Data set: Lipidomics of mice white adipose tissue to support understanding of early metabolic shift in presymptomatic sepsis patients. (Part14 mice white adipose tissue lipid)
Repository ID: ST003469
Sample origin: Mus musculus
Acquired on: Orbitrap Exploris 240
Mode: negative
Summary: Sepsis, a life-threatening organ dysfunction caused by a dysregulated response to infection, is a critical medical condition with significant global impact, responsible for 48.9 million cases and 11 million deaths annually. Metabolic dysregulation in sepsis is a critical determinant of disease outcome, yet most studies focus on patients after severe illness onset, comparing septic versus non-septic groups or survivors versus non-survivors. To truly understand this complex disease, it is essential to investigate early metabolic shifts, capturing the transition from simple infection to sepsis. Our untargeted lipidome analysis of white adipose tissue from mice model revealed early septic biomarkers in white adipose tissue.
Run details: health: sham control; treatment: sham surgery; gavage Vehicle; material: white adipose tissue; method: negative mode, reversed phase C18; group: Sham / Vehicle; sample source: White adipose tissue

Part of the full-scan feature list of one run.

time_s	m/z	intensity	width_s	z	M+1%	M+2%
283	695.130	7.0e5	3	1	50	35
283	704.026	5.5e5	2	1	56	103
283	714.055	4.7e5	3	1	56	68
283	910.004	2.6e5	3	1	76	-
283	708.021	2.4e5	2	-	-	-
283	905.064	3.4e5	3	-	-	-
284	943.066	3.2e5	3	-	-	-
284	891.086	2.8e5	3	-	-	-
285	671.097	1.5e6	5	1	69	46
285	579.070	1.0e6	9	-	-	-
285	944.065	4.5e5	14	-	-	-
285	746.137	3.9e5	3	-	-	-
286	820.185	2.3e6	9	1	74	-
286	821.116	1.0e6	5	-	-	-
286	906.063	6.7e5	3	-	-	-
286	373.045	4.0e5	3	-	-	-
287	804.296	2.0e6	5	-	-	-
287	581.140	1.5e6	6	1	58	31
287	857.116	1.4e6	5	-	-	-
287	858.116	1.3e6	6	1	77	-
287	203.074	1.3e6	6	-	-	-
287	822.117	1.1e6	4	1	65	-
287	838.176	6.4e5	6	-	-	-
287	200.797	5.9e5	5	-	-	-
287	928.071	5.8e5	4	-	-	-
287	840.173	4.8e5	7	-	-	-
287	227.022	4.4e5	6	-	-	-
287	440.889	4.1e5	5	-	-	-
287	804.100	2.4e6	5	1	70	-
287	783.189	1.3e6	4	1	72	65
287	325.184	8.0e5	8	-	-	-
287	505.123	7.7e5	5	-	-	-
287	931.076	7.2e5	4	-	-	-
287	878.159	6.9e5	12	-	-	-
287	847.087	6.5e5	8	-	-	-
287	227.493	6.4e5	6	-	-	-
287	889.048	6.3e5	3	-	-	-
287	391.091	6.0e5	5	-	-	-
287	201.052	5.8e5	5	-	-	-
287	898.081	4.5e5	13	-	-	-
287	201.301	4.4e5	6	-	-	-
287	887.110	3.9e5	8	-	-	-
288	804.118	2.3e6	6	1	66	-
288	887.051	2.0e6	14	-	-	-
288	828.196	1.8e6	5	-	-	-
288	243.053	1.5e6	5	-	-	-
288	920.030	1.4e6	9	1	45	62
288	909.076	1.2e6	5	-	-	-
288	910.077	1.2e6	4	1	87	-
288	918.032	8.8e5	10	-	-	-
288	200.802	6.9e5	6	-	-	-
288	201.071	6.7e5	6	-	-	-
288	901.080	5.9e5	7	-	-	-
288	871.184	5.6e5	10	-	-	-
288	288.936	5.2e5	9	-	-	-
288	847.205	5.2e5	6	-	-	-
289	822.185	1.7e6	8	1	40	-
289	953.122	9.0e5	3	-	-	-
289	837.175	8.3e5	5	-	-	-
289	839.175	7.2e5	6	-	-	-
289	811.190	6.9e5	6	-	-	-
289	371.065	5.5e5	5	-	-	-
289	580.071	4.9e5	5	-	-	-
289	507.121	6.9e5	8	-	-	-
289	848.088	4.2e5	7	1	84	-
290	713.147	7.5e5	4	1	66	44
290	945.066	3.6e5	7	1	58	-
290	886.116	3.3e5	5	-	-	-
291	759.151	8.0e5	3	-	-	-
291	760.152	6.6e5	3	1	74	-
291	919.032	5.7e5	9	-	-	-
291	732.176	3.8e5	2	-	-	-
291	877.159	1.6e6	12	-	-	-
291	731.176	5.0e5	13	-	-	-
291	860.113	2.3e5	5	-	-	-
292	893.155	1.5e6	5	1	75	67
292	939.161	4.7e5	5	1	84	101
293	902.115	2.6e6	13	1	72	64
293	942.068	5.1e5	12	-	-	-
293	905.063	3.5e5	6	-	-	-
294	888.051	9.3e5	14	1	42	-
294	695.129	7.2e5	4	1	58	29
294	714.054	4.5e5	3	1	53	63
294	704.026	3.5e5	3	1	58	100
294	897.153	2.5e5	5	-	-	-
294	891.092	2.6e5	4	-	-	-
296	784.112	4.5e5	5	-	-	-
296	203.074	5.0e5	5	-	-	-
296	942.077	3.7e5	6	-	-	-
296	201.071	2.9e5	5	-	-	-
297	699.094	2.3e6	5	1	58	47
297	934.066	2.2e6	5	1	79	56
297	203.087	1.2e6	6	-	-	-
297	581.049	1.2e6	4	1	41	35
297	938.091	1.0e6	6	1	62	86
297	948.118	8.6e5	3	1	59	56
297	787.147	6.6e5	5	1	51	-
297	820.064	5.1e5	8	1	51	-
297	872.065	5.0e5	3	-	-	-
297	955.095	2.9e5	5	-	-	-
297	829.094	2.4e5	7	-	-	-
298	905.978	1.7e6	6	1	72	61
298	806.134	1.6e6	5	1	49	56
298	857.131	1.5e6	7	1	68	59
298	903.980	1.4e6	6	1	60	-
298	849.111	1.1e6	4	1	73	70
298	878.114	1.1e6	5	1	73	38
298	653.087	1.0e6	5	1	56	37
298	717.105	6.5e5	5	-	-	-
298	718.105	5.3e5	5	1	62	-
298	869.009	5.0e5	6	-	-	-
298	974.020	4.9e5	5	1	56	82
298	879.039	4.6e5	7	1	86	81
298	790.050	4.5e5	5	-	-	-
298	984.049	4.0e5	4	1	56	42
298	977.018	4.0e5	4	1	72	-
298	672.025	3.1e5	4	-	-	-
298	963.989	3.0e5	5	1	71	85
298	815.140	3.0e5	5	1	75	-
298	320.886	2.5e5	10	-	-	-
298	599.061	2.3e5	5	-	-	-
298	877.113	1.0e6	5	-	-	-
298	818.066	6.5e5	8	-	-	-
298	870.007	5.4e5	8	-	-	-
298	871.006	5.2e5	6	1	77	53
298	799.139	4.7e5	11	1	75	-
298	912.017	4.0e5	6	-	-	-
298	920.167	2.7e5	6	1	54	-
299	930.059	4.2e5	6	-	-	-
299	932.062	3.4e5	6	-	-	-
299	729.084	3.2e5	7	-	-	-
299	919.165	2.5e5	7	-	-	-
300	699.185	5.9e5	5	1	51	44
300	655.066	3.2e5	8	-	-	-
300	828.093	2.9e5	8	-	-	-
300	910.023	2.4e5	7	1	87	-
300	795.169	8.5e5	5	-	-	-
300	819.066	3.5e5	10	-	-	-
302	920.031	5.3e5	13	-	-	-
302	793.170	3.6e5	3	-	-	-
302	794.172	3.2e5	5	-	-	-
304	858.087	6.8e5	9	1	70	56
304	848.057	8.4e5	8	1	68	91
304	829.134	3.4e5	9	1	75	61
304	579.070	2.6e5	11	-	-	-
307	922.079	3.3e5	12	1	67	-
307	939.161	2.6e5	6	1	81	90
308	893.155	8.3e5	7	1	83	80
308	927.971	4.9e5	5	1	76	106
308	917.097	4.1e5	5	1	79	69
308	937.999	3.9e5	5	1	72	87
308	839.083	3.7e5	5	1	60	96
308	1079.986	3.2e5	6	1	74	77
308	1090.014	3.0e5	6	1	61	45
308	1077.988	2.5e5	6	1	105	-
309	953.121	2.2e6	5	1	93	77
309	803.105	2.1e6	5	1	72	60
309	849.111	1.3e6	5	1	75	63
309	817.157	1.2e6	5	1	68	58
309	999.130	9.6e5	5	1	83	94
309	727.109	5.8e5	13	-	-	-
309	1067.114	2.9e5	5	1	83	90
309	990.098	2.5e5	5	-	-	-
309	1088.016	2.4e5	5	1	91	-
309	990.026	2.3e5	7	-	-	-
309	991.097	2.8e5	5	1	75	41
310	788.073	1.9e6	5	1	57	72
310	728.108	1.5e6	7	1	55	61
310	769.146	9.9e5	5	1	60	44
310	745.116	9.2e5	7	1	66	63
310	778.044	8.9e5	5	1	62	105
310	798.102	7.0e5	5	1	52	52
310	693.997	6.9e5	8	1	58	-
310	689.156	5.7e5	5	1	60	73
310	623.168	3.8e5	6	-	-	-
310	655.065	3.5e5	8	-	-	-
310	656.066	3.4e5	7	1	65	-
310	716.174	3.1e5	6	1	67	31
310	256.955	3.1e5	23	-	-	-
310	702.030	3.0e5	8	1	54	-
310	709.181	2.9e5	8	-	-	-
310	339.200	2.9e5	16	-	-	-
311	738.135	1.2e6	7	1	67	42
311	667.135	1.1e6	8	1	55	46
311	653.180	1.1e6	5	1	62	36
311	718.047	9.9e5	8	1	40	13
311	695.995	9.7e5	8	1	51	44
311	764.037	8.0e5	7	1	57	64
311	792.073	6.0e5	5	1	51	25
311	774.066	5.2e5	6	1	57	41
311	219.845	4.9e5	18	-	-	-
311	782.040	4.0e5	6	1	51	35
311	507.121	4.0e5	7	-	-	-
311	767.172	3.5e5	6	1	58	-
311	696.091	2.8e5	7	1	63	-
311	722.086	2.5e5	7	1	59	-
311	461.116	1.2e6	7	1	46	25
311	712.059	4.7e5	7	1	54	-
311	210.950	4.0e5	21	-	-	-
311	624.169	2.7e5	5	-	-	-
311	221.025	2.3e5	18	-	-	-
312	579.161	7.4e5	5	1	53	33
312	925.052	6.4e5	7	-	-	-
312	818.066	5.1e5	9	1	77	-
312	533.156	3.6e5	5	1	40	26
312	662.084	3.3e5	7	1	67	40
312	809.037	3.3e5	7	-	-	-
312	801.140	2.6e5	8	-	-	-
312	821.065	2.4e5	9	1	67	39
312	732.175	2.3e5	6	1	44	-
313	914.009	1.0e6	5	1	76	109
313	926.050	7.8e5	7	1	64	46
313	905.978	6.6e5	5	-	-	-
313	924.050	6.4e5	7	-	-	-
313	371.066	4.8e5	14	-	-	-
313	859.133	4.7e5	5	1	51	-
313	934.083	4.6e5	6	1	88	85
313	903.980	4.4e5	5	1	79	-
313	810.034	4.4e5	11	1	58	65
313	808.037	3.9e5	9	-	-	-
313	907.976	3.6e5	5	1	52	-
313	221.842	3.4e5	17	-	-	-
313	720.080	2.7e5	8	1	55	-
313	908.116	2.7e5	6	1	49	-
313	767.034	2.7e5	7	1	56	-
313	756.005	2.5e5	8	-	-	-
313	206.973	1.3e6	20	-	-	-
313	996.095	5.7e5	5	1	85	101
313	977.170	3.5e5	5	1	84	74
313	754.008	2.5e5	8	-	-	-
313	1007.125	2.4e5	4	1	77	41
313	1006.124	2.4e5	5	-	-	-
315	207.837	3.0e5	17	-	-	-
316	838.012	1.2e6	4	1	69	97
316	755.114	8.4e5	4	1	66	41
316	829.981	6.3e5	3	1	55	50
316	829.116	5.4e5	3	1	73	-
316	848.040	4.4e5	4	1	59	95
316	827.982	3.4e5	4	1	81	-
316	595.101	3.4e5	8	1	51	-
317	774.038	5.4e5	4	1	62	77
317	831.112	8.4e5	8	-	-	-
318	891.009	9.9e5	7	-	-	-
319	835.031	1.3e6	6	1	58	-
319	834.109	3.6e5	6	-	-	-
319	593.123	3.2e5	7	-	-	-
319	891.061	1.5e6	7	-	-	-
319	815.141	1.3e6	6	1	64	-
319	893.011	1.1e6	6	1	76	56
319	834.036	1.1e6	6	-	-	-
319	849.110	5.9e5	5	1	57	45
319	938.041	4.9e5	5	-	-	-
319	946.019	3.6e5	7	1	54	-
319	878.977	3.0e5	5	-	-	-
319	843.066	2.9e5	7	-	-	-
319	869.060	2.7e5	6	-	-	-
319	1014.087	2.6e5	5	-	-	-
319	843.024	2.5e5	5	-	-	-
320	653.087	2.1e6	5	1	61	45
320	203.087	1.6e6	6	-	-	-
320	802.121	6.2e5	8	-	-	-
320	828.154	4.6e5	5	-	-	-
320	903.035	3.2e5	7	-	-	-
320	827.095	3.0e5	5	-	-	-
321	811.128	2.0e6	6	1	62	48
321	833.034	1.3e6	6	-	-	-
321	866.007	8.3e5	7	1	88	-
321	892.010	7.3e5	6	-	-	-
321	803.120	6.8e5	6	1	71	46
321	745.207	6.8e5	6	-	-	-
321	203.074	5.8e5	6	-	-	-
321	930.013	5.2e5	6	-	-	-
321	745.250	4.4e5	5	-	-	-
321	828.095	4.0e5	5	-	-	-
321	201.071	3.4e5	5	-	-	-
321	227.493	3.4e5	6	-	-	-
321	841.033	2.5e5	3	-	-	-
321	876.039	8.1e5	8	1	84	-
321	928.013	4.3e5	7	-	-	-
321	948.016	3.7e5	3	-	-	-
321	940.042	2.7e5	3	-	-	-
322	817.141	5.9e5	6	1	57	-
322	906.979	2.9e5	3	-	-	-
322	956.049	2.6e5	5	-	-	-
323	901.039	4.4e5	8	1	70	-
323	905.053	2.9e5	2	-	-	-
323	811.037	2.6e5	16	-	-	-
324	934.081	4.7e5	5	1	86	77
324	808.037	4.3e5	7	1	60	-
324	819.067	3.0e5	5	-	-	-
324	905.128	3.0e5	5	1	83	71
324	821.070	2.7e5	12	-	-	-
324	928.054	2.7e5	6	-	-	-
325	924.057	6.6e5	8	1	85	97
326	729.178	1.6e6	12	1	72	56
326	949.161	2.6e5	6	1	84	55
326	785.180	6.1e5	7	1	73	63
326	655.067	5.9e5	5	1	68	51
326	846.157	4.5e5	7	-	-	-
326	818.029	4.2e5	7	1	36	-
326	857.182	3.9e5	9	1	54	27
326	1419.377	3.2e5	5	1	111	106
326	1433.270	3.2e5	6	1	62	45
326	727.107	2.9e5	6	1	67	60
326	827.226	2.8e5	7	1	83	43
326	819.156	2.5e5	9	-	-	-
327	842.128	2.4e6	6	1	65	49
327	956.152	1.6e6	6	1	87	81
327	1007.148	1.6e6	7	1	93	98
327	939.160	1.1e6	5	1	74	64
327	371.066	7.9e5	5	1	29	19
327	742.214	6.1e5	5	-	-	-
327	818.164	3.9e5	6	-	-	-
327	249.978	3.4e5	46	-	-	-
327	793.171	3.3e5	6	-	-	-
327	830.104	3.2e5	9	-	-	-
327	835.166	2.7e5	5	1	59	41
327	845.075	2.6e5	9	1	74	-
327	445.084	2.5e5	15	-	-	-
327	985.049	2.4e5	5	1	95	63
328	1020.018	2.3e6	7	1	63	56
328	297.047	2.2e6	5	-	-	-
328	812.041	2.0e6	9	1	71	-
328	929.132	1.8e6	6	1	82	106
328	1028.049	1.8e6	7	1	81	104
328	1018.020	1.7e6	7	1	86	-
328	875.148	1.4e6	7	1	88	67
328	1438.303	9.2e5	6	1	133	-
328	741.213	7.9e5	5	-	-	-
328	1448.331	6.2e5	5	1	122	-
328	224.028	4.5e5	5	-	-	-
328	1429.273	4.3e5	6	1	128	-
328	298.047	4.3e5	5	-	-	-
328	856.181	3.9e5	6	-	-	-
328	794.169	3.5e5	5	-	-	-
328	848.151	3.4e5	7	1	39	-
328	225.025	3.0e5	6	-	-	-
328	1428.274	3.0e5	6	-	-	-
328	847.075	2.9e5	8	-	-	-
328	952.142	2.5e5	6	-	-	-
328	1038.078	7.0e5	7	1	81	67
328	795.166	3.3e5	6	1	58	61
328	299.043	3.0e5	5	-	-	-
328	874.051	2.6e5	7	1	54	-
329	849.112	7.7e5	6	1	79	72
329	847.155	3.2e5	7	-	-	-
330	882.054	7.3e5	5	1	81	-
330	820.069	4.7e5	14	-	-	-
332	818.069	3.4e5	10	-	-	-
332	799.139	3.8e5	16	1	68	50
334	893.086	1.1e6	14	-	-	-
334	789.144	2.2e6	6	1	76	62
334	894.084	1.3e6	14	1	63	41
334	902.113	9.1e5	8	1	66	61
334	954.123	8.6e5	7	1	93	53
334	953.122	8.4e5	10	-	-	-
334	671.099	6.4e5	6	1	63	42
334	203.087	5.1e5	6	-	-	-
334	901.038	4.9e5	6	1	81	89
334	948.017	4.2e5	5	1	55	-
334	956.042	2.8e5	8	1	70	-
334	203.074	2.3e5	5	-	-	-
335	1488.288	1.0e6	4	1	89	97
335	891.009	8.6e5	6	1	62	106
335	876.038	8.6e5	6	1	78	-
335	815.139	7.7e5	5	1	58	56
335	866.008	7.0e5	5	1	67	-
335	811.127	6.2e5	5	1	66	43
335	1487.286	6.1e5	5	-	-	-
335	928.014	3.3e5	6	-	-	-
335	654.088	3.0e5	6	-	-	-
335	905.978	2.9e5	6	-	-	-
335	203.082	2.6e5	7	-	-	-
336	833.035	6.9e5	6	1	71	84
336	653.087	4.0e5	6	-	-	-
336	930.015	3.4e5	6	1	67	38
336	938.043	3.1e5	6	1	79	65
336	802.124	2.3e5	5	-	-	-
336	946.017	3.3e5	6	1	69	-
336	929.017	3.1e5	6	-	-	-
336	905.052	2.8e5	7	1	72	-
336	655.088	2.4e5	5	-	-	-
338	215.868	2.3e5	24	-	-	-
339	897.084	2.7e5	18	1	62	32
341	210.950	3.4e5	45	-	-	-
341	221.842	3.3e5	30	-	-	-
341	1044.097	2.7e5	7	1	54	45
342	1038.078	2.0e6	6	1	79	75
342	1007.148	1.4e6	9	1	88	-
342	206.973	1.3e6	46	-	-	-
342	956.154	1.2e6	7	1	90	82
342	849.111	7.6e5	6	1	72	55
342	219.845	5.0e5	31	-	-	-
342	1066.025	4.4e5	6	1	72	52
342	1055.995	3.4e5	7	1	85	75
342	1055.128	3.0e5	6	1	97	57
342	1043.019	2.4e5	6	1	71	70
343	1009.126	2.5e6	7	1	84	77
343	929.132	1.0e6	9	1	84	105
343	207.837	3.4e5	23	-	-	-
